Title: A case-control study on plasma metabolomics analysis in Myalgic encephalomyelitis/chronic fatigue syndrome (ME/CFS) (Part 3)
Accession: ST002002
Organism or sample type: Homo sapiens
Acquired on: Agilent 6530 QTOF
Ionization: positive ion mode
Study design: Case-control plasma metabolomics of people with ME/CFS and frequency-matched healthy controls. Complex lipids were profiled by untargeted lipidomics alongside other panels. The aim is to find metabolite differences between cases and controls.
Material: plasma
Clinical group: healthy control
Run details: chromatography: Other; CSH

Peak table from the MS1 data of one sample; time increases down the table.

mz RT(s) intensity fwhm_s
256.237 578 2.1e3 4
1005.870 578 4.6e3 6
228.105 578 4.6e3 26
992.846 578 3.7e3 7
272.261 578 3.3e3 16
925.725 579 4.0e3 4
390.280 579 2.7e3 4
962.821 579 2.5e3 7
560.950 579 2.3e3 15
849.696 580 8.6e3 7
886.780 580 5.1e3 7
440.218 580 4.1e3 3
252.226 580 3.3e3 16
778.617 580 2.3e3 9
138.906 580 4.0e3 8
200.074 580 3.0e3 20
242.121 581 3.7e3 16
970.784 582 6.1e3 8
254.242 582 3.1e3 19
302.141 582 2.9e3 5
269.247 582 2.7e3 5
917.820 582 2.2e3 12
758.680 582 7.7e3 7
195.122 582 4.3e3 21
972.813 582 2.9e3 8
134.102 582 2.8e3 5
693.556 583 3.4e3 7
773.698 583 5.2e3 7
370.353 583 3.9e3 4
748.040 583 2.7e3 52
874.767 583 2.4e3 11
759.681 584 4.8e3 6
715.613 584 3.5e3 7
744.661 584 3.4e3 7
368.270 584 2.7e3 8
694.559 584 2.6e3 7
889.788 584 2.4e3 4
281.168 584 2.4e3 8
265.147 584 2.2e3 6
550.926 584 6.6e3 7
